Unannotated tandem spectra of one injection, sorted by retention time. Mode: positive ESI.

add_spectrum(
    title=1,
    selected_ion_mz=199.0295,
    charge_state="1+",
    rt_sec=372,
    msms=[
    (78.9972,43),
    (97.0076,195),
    (106.9919,455),
    (125.0025,999),
    (130.0078,22),
    (148.0185,34),
    (158.0029,461),
    (176.0134,258)
]
)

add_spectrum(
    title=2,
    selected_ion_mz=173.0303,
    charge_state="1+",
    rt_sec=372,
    msms=[
    (97.0077,27),
    (99.0033,110),
    (104.0085,16),
    (122.0193,656),
    (132.0036,209),
    (145.0354,19),
    (150.0143,999),
    (173.0302,35)
]
)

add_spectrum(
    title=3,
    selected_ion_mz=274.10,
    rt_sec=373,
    msms=[
    (81.0701,15),
    (107.0855,16),
    (121.1016,15),
    (149.1322,17),
    (154.9951,35),
    (161.1328,20),
    (166.9954,957),
    (168.9747,126),
    (171.1171,17),
    (173.0059,314),
    (174.9848,33),
    (179.1070,33),
    (182.9903,999),
    (189.1278,25),
    (190.0113,21),
    (197.1174,49),
    (206.0059,29),
    (207.1382,33),
    (224.1648,16),
    (225.1128,19),
    (243.1590,25),
    (251.0891,836)
]
)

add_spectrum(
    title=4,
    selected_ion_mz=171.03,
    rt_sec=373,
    msms=[
    (78.9973,113),
    (97.0077,745),
    (102.0130,38),
    (120.0237,455),
    (130.0080,577),
    (143.0396,12),
    (148.0186,999)
]
)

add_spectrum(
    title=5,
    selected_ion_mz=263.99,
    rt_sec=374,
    msms=[
    (88.0759,27),
    (123.1170,11),
    (154.9953,22),
    (166.9712,10),
    (173.0059,161),
    (178.9713,137),
    (192.0029,19),
    (194.9663,34),
    (222.9614,999),
    (223.0944,14),
    (235.9926,45),
    (240.9718,242),
    (241.1049,134),
    (246.1104,18),
    (254.0031,26),
    (263.9880,18)
]
)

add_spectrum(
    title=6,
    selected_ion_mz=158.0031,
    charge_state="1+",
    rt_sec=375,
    msms=[
    (78.9971,121),
    (97.0076,452),
    (106.9919,534),
    (120.0235,11),
    (125.0024,999),
    (130.0077,17),
    (148.0184,21),
    (158.0028,22)
]
)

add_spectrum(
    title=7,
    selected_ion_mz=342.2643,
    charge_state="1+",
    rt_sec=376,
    msms=[
    (79.0545,6),
    (81.0701,122),
    (84.0809,67),
    (95.0856,22),
    (121.1012,8),
    (123.1168,286),
    (139.1117,10),
    (140.1434,173),
    (203.1278,25),
    (342.2643,999)
]
)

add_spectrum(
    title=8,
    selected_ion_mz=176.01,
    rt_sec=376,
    msms=[
    (78.9972,47),
    (97.0077,257),
    (106.9920,387),
    (120.0237,15),
    (125.0026,999),
    (130.0079,29),
    (138.0342,17),
    (148.0186,80),
    (158.0031,227),
    (166.0292,60),
    (176.0136,158)
]
)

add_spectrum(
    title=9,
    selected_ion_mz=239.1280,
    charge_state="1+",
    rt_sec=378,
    msms=[
    (83.0494,149),
    (85.0286,860),
    (95.0856,430),
    (97.0649,385),
    (107.0857,454),
    (109.0650,148),
    (109.1013,141),
    (113.0962,170),
    (121.0649,238),
    (125.0963,999),
    (137.0963,857),
    (139.0755,364),
    (153.0912,235),
    (155.1069,230),
    (161.0964,398),
    (163.0756,349),
    (179.1069,601),
    (181.0862,203),
    (197.1174,293),
    (203.1069,249),
    (221.1176,666),
    (239.1280,596)
]
)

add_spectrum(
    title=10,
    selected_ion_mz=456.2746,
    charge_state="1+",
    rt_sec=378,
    msms=[
    (81.0699,9),
    (89.0598,11),
    (93.0699,28),
    (95.0495,15),
    (105.0701,10),
    (107.0855,28),
    (109.0649,13),
    (119.0853,11),
    (120.0808,12),
    (121.1014,13),
    (135.0809,10),
    (145.1014,17),
    (147.1044,15),
    (157.1018,10),
    (159.0806,10),
    (174.1281,44),
    (175.1357,111),
    (199.1125,11),
    (424.2491,13),
    (438.2647,681),
    (447.3498,13),
    (456.2753,999)
]
)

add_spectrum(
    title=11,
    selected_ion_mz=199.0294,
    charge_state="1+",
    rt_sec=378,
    msms=[
    (78.9972,42),
    (97.0076,192),
    (106.9919,446),
    (125.0024,999),
    (130.0078,22),
    (148.0185,36),
    (158.0029,466),
    (176.0134,260)
]
)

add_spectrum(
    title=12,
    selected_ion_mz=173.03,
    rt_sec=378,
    msms=[
    (97.0077,29),
    (99.0033,116),
    (104.0085,18),
    (122.0193,676),
    (132.0036,211),
    (145.0354,20),
    (150.0143,999),
    (173.0302,35)
]
)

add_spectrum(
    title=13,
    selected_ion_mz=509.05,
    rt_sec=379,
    msms=[
    (79.0543,18),
    (89.0598,20),
    (91.0542,23),
    (95.0491,20),
    (97.0109,48),
    (107.0493,41),
    (107.0856,20),
    (109.0650,18),
    (113.0057,17),
    (119.0855,20),
    (121.0649,33),
    (135.0441,59),
    (136.1126,30),
    (139.0212,23),
    (150.0677,382),
    (151.0755,143),
    (201.0914,20),
    (215.1069,19),
    (246.1853,18),
    (261.9478,18),
    (276.9719,999),
    (447.3463,28)
]
)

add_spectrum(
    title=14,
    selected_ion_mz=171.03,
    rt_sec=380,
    msms=[
    (78.9972,107),
    (97.0077,751),
    (102.0130,33),
    (120.0237,465),
    (130.0080,582),
    (143.0397,12),
    (148.0186,999)
]
)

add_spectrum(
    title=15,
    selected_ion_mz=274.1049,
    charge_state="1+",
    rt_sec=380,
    msms=[
    (107.0856,11),
    (148.9854,13),
    (154.9955,40),
    (166.9954,941),
    (168.9746,144),
    (173.0060,321),
    (174.9852,34),
    (182.9903,999),
    (189.1063,10),
    (190.0111,33),
    (201.0011,14),
    (206.0064,25),
    (208.9559,13),
    (233.0777,14),
    (251.0892,804),
    (251.1210,32),
    (269.0983,19),
    (274.1065,109)
]
)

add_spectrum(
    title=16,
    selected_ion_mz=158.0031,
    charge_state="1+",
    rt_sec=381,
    msms=[
    (78.9972,134),
    (97.0076,463),
    (106.9918,545),
    (125.0024,999),
    (130.0077,16),
    (148.0184,23),
    (158.0028,22)
]
)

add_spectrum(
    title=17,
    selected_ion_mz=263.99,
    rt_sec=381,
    msms=[
    (154.9953,26),
    (157.0117,10),
    (166.9713,11),
    (173.0059,178),
    (178.9714,141),
    (192.0029,18),
    (194.9664,37),
    (222.9614,999),
    (223.0941,17),
    (235.9929,43),
    (240.9718,245),
    (241.1049,135),
    (246.1101,13),
    (254.0035,26),
    (263.9877,20)
]
)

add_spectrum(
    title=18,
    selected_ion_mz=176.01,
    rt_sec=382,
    msms=[
    (78.9972,47),
    (97.0076,255),
    (106.9919,390),
    (120.0236,16),
    (125.0025,999),
    (130.0079,28),
    (138.0341,15),
    (148.0185,79),
    (158.0030,222),
    (166.0291,62),
    (176.0134,153)
]
)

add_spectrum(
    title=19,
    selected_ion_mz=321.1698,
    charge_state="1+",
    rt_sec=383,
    msms=[
    (95.0493,106),
    (105.0699,108),
    (107.0856,111),
    (109.0648,133),
    (119.0856,124),
    (133.1012,136),
    (145.1015,132),
    (151.0753,116),
    (157.1015,125),
    (159.1169,114),
    (171.1166,112),
    (173.0961,108),
    (175.1117,118),
    (187.1121,112),
    (215.1429,133),
    (243.1385,161),
    (257.1544,168),
    (261.1484,241),
    (275.1642,145),
    (285.1486,246),
    (303.1591,401),
    (321.1689,999)
]
)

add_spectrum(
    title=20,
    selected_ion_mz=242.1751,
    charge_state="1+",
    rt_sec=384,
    msms=[
    (81.0701,193),
    (83.0857,75),
    (93.0701,75),
    (95.0856,267),
    (97.0650,75),
    (105.0700,118),
    (119.0856,189),
    (121.1013,96),
    (123.0805,158),
    (133.1013,170),
    (135.1169,109),
    (137.1326,125),
    (147.1170,101),
    (148.0757,140),
    (161.1327,999),
    (171.1170,217),
    (178.0864,386),
    (179.1432,587),
    (189.1276,403),
    (207.1382,291),
    (225.1489,167),
    (242.1726,254)
]
)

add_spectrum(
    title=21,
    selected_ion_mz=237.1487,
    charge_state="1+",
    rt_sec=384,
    msms=[
    (93.0700,36),
    (99.0441,37),
    (107.0856,36),
    (109.0649,52),
    (119.0857,33),
    (121.0649,58),
    (131.0857,41),
    (133.1012,32),
    (135.0805,59),
    (137.0598,63),
    (139.0754,33),
    (151.0756,27),
    (159.1171,287),
    (161.0963,30),
    (163.0756,103),
    (173.1327,34),
    (177.1276,101),
    (181.0861,149),
    (194.9663,85),
    (195.9697,62),
    (219.1382,88),
    (237.1488,999)
]
)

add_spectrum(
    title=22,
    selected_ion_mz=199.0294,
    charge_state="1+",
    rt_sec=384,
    msms=[
    (78.9971,40),
    (97.0076,192),
    (106.9919,453),
    (125.0024,999),
    (130.0078,24),
    (148.0185,33),
    (158.0029,452),
    (176.0134,252)
]
)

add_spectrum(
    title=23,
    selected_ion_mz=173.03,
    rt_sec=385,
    msms=[
    (97.0077,29),
    (99.0033,115),
    (104.0085,16),
    (122.0193,669),
    (132.0036,213),
    (145.0354,20),
    (150.0143,999),
    (173.0302,37)
]
)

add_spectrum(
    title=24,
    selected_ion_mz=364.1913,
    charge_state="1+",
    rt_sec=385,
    msms=[
    (80.0497,129),
    (93.0574,86),
    (95.0492,6),
    (99.0440,5),
    (107.0492,41),
    (120.0811,6),
    (135.0806,265),
    (136.0759,57),
    (186.1130,9),
    (241.1231,15),
    (267.1382,6),
    (323.0706,10),
    (364.1911,999)
]
)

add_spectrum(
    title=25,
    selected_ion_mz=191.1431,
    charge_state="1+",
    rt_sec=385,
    msms=[
    (95.0492,96),
    (95.0857,113),
    (105.0700,117),
    (107.0856,154),
    (109.0649,999),
    (109.1013,746),
    (117.0701,70),
    (119.0857,74),
    (121.1013,125),
    (123.0805,107),
    (131.0857,368),
    (133.1013,145),
    (135.0805,930),
    (140.0299,354),
    (145.1014,162),
    (147.1169,74),
    (149.0965,132),
    (150.0142,151),
    (167.9776,68),
    (168.0248,288),
    (173.1327,513),
    (191.1432,877)
]
)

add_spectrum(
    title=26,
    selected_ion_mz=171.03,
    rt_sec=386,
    msms=[
    (78.9973,107),
    (97.0077,757),
    (102.0130,32),
    (120.0237,457),
    (130.0080,578),
    (143.0398,12),
    (148.0186,999)
]
)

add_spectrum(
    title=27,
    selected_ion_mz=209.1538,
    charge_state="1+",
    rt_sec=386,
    msms=[
    (84.9599,57),
    (93.0701,69),
    (95.0855,69),
    (107.0857,110),
    (109.0649,999),
    (109.1013,165),
    (121.1012,78),
    (123.0805,127),
    (131.0856,175),
    (133.1013,60),
    (135.0805,367),
    (145.1014,90),
    (149.0963,125),
    (153.0912,59),
    (163.1118,74),
    (173.1328,126),
    (173.9821,68),
    (185.9698,88),
    (191.1073,63),
    (191.1433,363),
    (194.9663,115),
    (209.1529,125)
]
)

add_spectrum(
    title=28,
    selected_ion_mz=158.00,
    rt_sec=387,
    msms=[
    (78.9971,131),
    (97.0076,450),
    (106.9918,538),
    (120.0235,10),
    (125.0024,999),
    (130.0077,16),
    (148.0184,22),
    (158.0028,22)
]
)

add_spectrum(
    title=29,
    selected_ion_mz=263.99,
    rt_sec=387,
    msms=[
    (154.9952,29),
    (157.0109,10),
    (166.9714,11),
    (173.0059,187),
    (178.9713,146),
    (192.0031,19),
    (194.9662,36),
    (222.9614,999),
    (223.0947,19),
    (235.9928,45),
    (240.9718,241),
    (241.1048,162),
    (246.1096,16),
    (254.0031,27),
    (263.9877,20)
]
)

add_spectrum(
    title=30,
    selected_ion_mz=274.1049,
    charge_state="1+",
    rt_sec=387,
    msms=[
    (148.9845,11),
    (154.9952,39),
    (166.9954,943),
    (168.9746,132),
    (173.0060,294),
    (174.9851,29),
    (182.9903,999),
    (190.0113,26),
    (194.9671,15),
    (201.0016,16),
    (206.0066,33),
    (238.1414,15),
    (251.0892,802),
    (269.0997,18),
    (274.1055,122)
]
)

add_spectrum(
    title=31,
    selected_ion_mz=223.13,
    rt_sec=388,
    msms=[
    (85.0286,14),
    (86.0965,12),
    (107.0855,16),
    (121.1013,19),
    (134.9814,11),
    (135.1171,11),
    (145.1013,25),
    (150.9763,28),
    (156.9870,19),
    (163.1119,107),
    (166.9714,68),
    (167.0707,15),
    (176.9807,56),
    (178.9713,999),
    (184.9818,22),
    (194.9662,169),
    (196.9818,40),
    (199.9966,50),
    (204.9500,11),
    (205.1223,22),
    (223.1323,28)
]
)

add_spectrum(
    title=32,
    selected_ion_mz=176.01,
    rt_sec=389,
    msms=[
    (78.9972,49),
    (97.0077,258),
    (106.9920,390),
    (120.0237,16),
    (125.0025,999),
    (130.0079,28),
    (138.0341,17),
    (148.0186,82),
    (158.0030,232),
    (166.0292,65),
    (176.0135,156)
]
)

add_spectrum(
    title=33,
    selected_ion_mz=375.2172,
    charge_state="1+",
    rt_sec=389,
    msms=[
    (93.0699,89),
    (95.0492,68),
    (105.0697,84),
    (107.0856,80),
    (119.0858,69),
    (121.1013,86),
    (125.0601,125),
    (131.0854,72),
    (133.0649,80),
    (135.0808,78),
    (145.1016,101),
    (159.0807,66),
    (161.0962,82),
    (163.1120,999),
    (167.0707,397),
    (187.1120,71),
    (205.1226,218),
    (223.1328,393),
    (224.1404,103),
    (311.1654,70),
    (357.1698,116),
    (375.2188,145)
]
)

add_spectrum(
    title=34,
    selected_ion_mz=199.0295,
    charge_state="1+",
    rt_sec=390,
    msms=[
    (78.9971,43),
    (97.0076,189),
    (106.9919,446),
    (125.0024,999),
    (130.0078,23),
    (148.0184,35),
    (158.0029,476),
    (176.0133,265)
]
)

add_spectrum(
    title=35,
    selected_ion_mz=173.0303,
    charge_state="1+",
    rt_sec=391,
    msms=[
    (80.9928,10),
    (97.0077,30),
    (99.0033,116),
    (104.0085,18),
    (122.0193,667),
    (132.0036,210),
    (145.0354,21),
    (150.0143,999),
    (173.0302,37)
]
)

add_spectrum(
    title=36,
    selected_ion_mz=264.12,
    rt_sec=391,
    msms=[
    (154.9953,27),
    (157.0113,12),
    (173.0059,197),
    (178.9713,134),
    (192.0029,17),
    (194.9662,32),
    (222.9614,999),
    (223.0947,19),
    (235.9930,43),
    (240.9718,251),
    (241.1049,173),
    (246.1103,17),
    (254.0030,24),
    (264.1207,81)
]
)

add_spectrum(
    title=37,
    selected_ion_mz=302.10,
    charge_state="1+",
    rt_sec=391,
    msms=[
    (86.0966,28),
    (93.0696,12),
    (107.0858,14),
    (166.9953,37),
    (173.0057,22),
    (176.9794,47),
    (182.9903,646),
    (184.9689,28),
    (194.9903,565),
    (206.0060,11),
    (218.0061,11),
    (238.1801,13),
    (261.0733,40),
    (279.0838,999),
    (284.0929,13),
    (302.0998,41)
]
)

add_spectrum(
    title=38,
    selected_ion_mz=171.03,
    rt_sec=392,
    msms=[
    (78.9972,102),
    (97.0077,744),
    (102.0130,34),
    (120.0237,474),
    (130.0080,576),
    (143.0395,15),
    (148.0186,999)
]
)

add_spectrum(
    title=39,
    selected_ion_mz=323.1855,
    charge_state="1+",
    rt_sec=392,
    msms=[
    (81.0702,162),
    (95.0491,157),
    (105.0699,170),
    (107.0855,154),
    (109.0649,191),
    (119.0857,185),
    (123.0807,169),
    (133.1013,169),
    (149.0966,147),
    (151.0755,255),
    (159.1175,148),
    (189.1276,212),
    (217.1236,181),
    (231.1383,180),
    (249.1483,165),
    (250.1574,187),
    (263.1642,185),
    (287.1643,182),
    (291.1597,146),
    (305.1378,202),
    (305.1741,302),
    (323.1849,999)
]
)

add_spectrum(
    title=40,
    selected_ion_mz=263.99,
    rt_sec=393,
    msms=[
    (154.9952,27),
    (166.9713,11),
    (173.0059,207),
    (178.9714,141),
    (192.0029,15),
    (194.9662,35),
    (222.9614,999),
    (223.0943,17),
    (235.9929,39),
    (240.9718,235),
    (241.1049,165),
    (246.1094,17),
    (254.0033,29),
    (263.9873,20)
]
)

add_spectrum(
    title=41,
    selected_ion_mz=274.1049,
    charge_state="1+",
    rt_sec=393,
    msms=[
    (148.9850,13),
    (154.9951,38),
    (166.9954,871),
    (168.9747,135),
    (173.0060,293),
    (174.9851,36),
    (182.9902,999),
    (190.0114,27),
    (206.0066,28),
    (233.0776,16),
    (251.0892,768),
    (269.1003,17),
    (274.1053,112)
]
)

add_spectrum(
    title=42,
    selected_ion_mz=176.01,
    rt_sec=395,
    msms=[
    (78.9972,53),
    (97.0077,262),
    (106.9920,389),
    (120.0237,17),
    (125.0026,999),
    (130.0079,29),
    (138.0341,18),
    (148.0186,84),
    (158.0031,230),
    (166.0292,68),
    (176.0136,153)
]
)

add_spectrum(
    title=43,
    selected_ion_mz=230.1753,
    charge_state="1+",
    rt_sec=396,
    msms=[
    (81.0701,53),
    (83.0857,74),
    (93.0699,63),
    (95.0856,29),
    (97.0650,29),
    (107.0856,51),
    (109.1012,26),
    (111.0805,31),
    (114.0914,19),
    (121.1013,38),
    (135.1169,17),
    (142.1227,19),
    (149.1327,211),
    (159.1171,39),
    (160.1337,17),
    (166.1592,287),
    (167.1432,89),
    (177.1277,24),
    (184.1698,73),
    (194.1540,48),
    (212.1647,999),
    (213.1487,20)
]
)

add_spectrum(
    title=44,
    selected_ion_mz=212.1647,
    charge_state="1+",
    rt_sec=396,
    msms=[
    (79.0545,152),
    (81.0701,526),
    (83.0857,353),
    (93.0700,503),
    (95.0856,206),
    (97.0649,187),
    (107.0856,294),
    (111.0805,167),
    (117.0700,119),
    (121.1013,205),
    (131.0858,127),
    (133.1013,131),
    (135.1169,240),
    (149.1327,861),
    (159.1171,419),
    (166.1593,831),
    (167.1433,194),
    (177.1275,187),
    (184.1700,116),
    (188.9733,384),
    (206.9839,256),
    (212.1647,999)
]
)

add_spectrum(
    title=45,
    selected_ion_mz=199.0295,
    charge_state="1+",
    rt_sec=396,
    msms=[
    (78.9972,44),
    (97.0076,192),
    (106.9919,457),
    (125.0024,999),
    (130.0077,23),
    (148.0185,35),
    (158.0029,460),
    (176.0134,254)
]
)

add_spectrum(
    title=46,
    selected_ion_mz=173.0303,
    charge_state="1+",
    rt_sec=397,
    msms=[
    (80.9927,11),
    (97.0077,28),
    (99.0033,117),
    (104.0085,17),
    (122.0193,669),
    (132.0036,208),
    (145.0353,20),
    (150.0143,999),
    (173.0302,36)
]
)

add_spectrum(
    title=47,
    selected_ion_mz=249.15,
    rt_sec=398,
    msms=[
    (95.0492,192),
    (105.0700,213),
    (119.0857,281),
    (133.0649,269),
    (133.1013,139),
    (145.1014,177),
    (147.0807,278),
    (149.0601,199),
    (149.0963,247),
    (151.0756,280),
    (157.1013,145),
    (171.1170,138),
    (175.0756,392),
    (184.9692,299),
    (185.1326,222),
    (189.1276,247),
    (193.0861,999),
    (195.1170,301),
    (198.1040,151),
    (213.1276,867),
    (231.1382,568),
    (249.1482,902)
]
)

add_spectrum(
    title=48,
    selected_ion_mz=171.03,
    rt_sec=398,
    msms=[
    (78.9972,108),
    (84.0809,14),
    (97.0077,781),
    (102.0130,34),
    (120.0236,467),
    (130.0080,589),
    (143.0396,15),
    (148.0185,999)
]
)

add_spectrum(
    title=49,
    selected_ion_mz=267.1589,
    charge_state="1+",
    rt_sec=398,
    msms=[
    (93.0700,346),
    (95.0856,187),
    (109.0649,207),
    (109.1014,570),
    (111.0442,999),
    (119.0857,215),
    (121.1013,296),
    (145.1014,360),
    (151.0756,493),
    (161.1328,209),
    (163.1120,205),
    (173.0963,524),
    (181.1225,209),
    (189.1275,436),
    (191.1068,432),
    (193.0861,554),
    (207.1382,350),
    (209.1175,859),
    (213.1276,431),
    (231.1383,369),
    (249.1487,870),
    (267.1577,319)
]
)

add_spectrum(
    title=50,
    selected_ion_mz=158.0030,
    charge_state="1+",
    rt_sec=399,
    msms=[
    (78.9971,121),
    (97.0075,439),
    (106.9918,521),
    (120.0235,10),
    (125.0024,999),
    (130.0077,16),
    (148.0184,24),
    (158.0028,23)
]
)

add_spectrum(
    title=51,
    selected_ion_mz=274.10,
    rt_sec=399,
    msms=[
    (81.0703,19),
    (154.9954,35),
    (166.9953,925),
    (168.9746,131),
    (173.0059,301),
    (174.9854,30),
    (182.9902,999),
    (190.0115,26),
    (201.0004,13),
    (206.0064,34),
    (233.0785,11),
    (251.0891,780),
    (269.0993,17)
]
)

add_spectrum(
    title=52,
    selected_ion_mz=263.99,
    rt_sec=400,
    msms=[
    (154.9952,29),
    (157.0109,14),
    (173.0059,224),
    (174.9853,10),
    (178.9713,142),
    (192.0032,16),
    (194.9663,33),
    (196.0216,11),
    (222.9613,999),
    (223.0941,21),
    (235.9927,46),
    (240.9717,237),
    (241.1048,190),
    (246.1095,17),
    (254.0030,28),
    (263.9875,20)
]
)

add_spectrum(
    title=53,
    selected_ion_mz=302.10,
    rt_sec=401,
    msms=[
    (119.0856,10),
    (121.1013,10),
    (129.0910,16),
    (165.0906,12),
    (166.9953,46),
    (173.0060,29),
    (176.9796,42),
    (182.9903,656),
    (184.9697,27),
    (194.9903,571),
    (206.0060,18),
    (218.0073,11),
    (235.0940,13),
    (261.0731,39),
    (279.0839,999),
    (302.0999,43)
]
)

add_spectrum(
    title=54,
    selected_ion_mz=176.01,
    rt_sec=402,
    msms=[
    (78.9972,50),
    (97.0077,263),
    (106.9920,388),
    (120.0236,17),
    (125.0026,999),
    (130.0079,27),
    (138.0342,19),
    (148.0186,81),
    (158.0030,221),
    (166.0292,66),
    (176.0135,155)
]
)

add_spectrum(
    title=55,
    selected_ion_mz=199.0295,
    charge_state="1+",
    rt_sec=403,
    msms=[
    (78.9972,41),
    (97.0076,193),
    (106.9919,460),
    (125.0025,999),
    (130.0078,24),
    (148.0185,34),
    (158.0029,463),
    (176.0134,255)
]
)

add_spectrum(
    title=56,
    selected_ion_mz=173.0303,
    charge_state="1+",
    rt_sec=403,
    msms=[
    (97.0077,26),
    (99.0033,115),
    (104.0086,16),
    (122.0193,664),
    (132.0037,208),
    (145.0355,21),
    (150.0143,999),
    (173.0303,37)
]
)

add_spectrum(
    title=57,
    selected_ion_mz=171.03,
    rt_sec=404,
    msms=[
    (78.9973,110),
    (97.0077,757),
    (102.0130,37),
    (120.0237,465),
    (130.0080,579),
    (143.0396,12),
    (148.0186,999)
]
)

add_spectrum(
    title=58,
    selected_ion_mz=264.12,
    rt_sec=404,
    msms=[
    (154.9953,31),
    (157.0113,11),
    (173.0060,230),
    (174.9857,12),
    (178.9715,130),
    (192.0032,15),
    (194.9663,33),
    (222.9615,999),
    (223.0948,20),
    (235.9930,42),
    (240.9719,234),
    (241.1050,205),
    (246.1102,24),
    (254.0032,28),
    (264.1208,103)
]
)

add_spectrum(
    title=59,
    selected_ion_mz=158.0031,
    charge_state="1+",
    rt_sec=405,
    msms=[
    (78.9972,121),
    (97.0076,457),
    (106.9919,535),
    (125.0025,999),
    (130.0078,16),
    (148.0185,22),
    (158.0029,22)
]
)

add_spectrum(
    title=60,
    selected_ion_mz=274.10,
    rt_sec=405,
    msms=[
    (109.1016,17),
    (130.0501,14),
    (148.0607,11),
    (154.9953,35),
    (166.9955,934),
    (168.9748,130),
    (173.0061,297),
    (174.9854,31),
    (182.9904,999),
    (190.0115,25),
    (194.9666,10),
    (201.0010,13),
    (206.0066,36),
    (233.0774,12),
    (236.1629,15),
    (251.0894,818),
    (269.0989,14)
]
)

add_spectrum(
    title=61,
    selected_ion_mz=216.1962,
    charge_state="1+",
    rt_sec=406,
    msms=[
    (81.0702,311),
    (83.0858,474),
    (93.0700,176),
    (95.0857,215),
    (97.0650,175),
    (97.1014,355),
    (100.0760,66),
    (107.0857,320),
    (109.1014,103),
    (111.0806,183),
    (114.0916,64),
    (121.1014,257),
    (123.1170,93),
    (125.0965,159),
    (135.1168,99),
    (139.1116,72),
    (151.9385,56),
    (163.1485,999),
    (181.1591,526),
    (198.0009,50),
    (198.1855,220),
    (216.1963,89)
]
)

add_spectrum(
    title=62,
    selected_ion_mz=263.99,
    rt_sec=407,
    msms=[
    (137.0838,12),
    (154.9953,36),
    (157.0111,14),
    (166.9716,10),
    (173.0060,238),
    (174.9854,12),
    (178.9715,138),
    (192.0029,16),
    (194.9665,33),
    (222.9616,999),
    (223.0948,20),
    (235.9930,42),
    (240.9720,251),
    (241.1050,204),
    (246.1102,19),
    (254.0036,26),
    (263.9878,25)
]
)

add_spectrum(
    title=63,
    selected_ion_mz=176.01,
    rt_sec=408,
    msms=[
    (78.9972,51),
    (97.0077,261),
    (106.9920,398),
    (120.0237,15),
    (125.0026,999),
    (130.0079,27),
    (138.0342,19),
    (148.0186,88),
    (158.0031,227),
    (166.0292,70),
    (176.0136,158)
]
)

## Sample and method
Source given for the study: Pseudonitzschia
Acquired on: Q-Exactive
Preparation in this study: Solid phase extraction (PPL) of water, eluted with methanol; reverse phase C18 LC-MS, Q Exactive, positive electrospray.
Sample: setting: coastal seawater site; extract: unfiltered; material: coastal seawater dissolved organic matter
Dataset: Pseudonitzschia Metabolomes
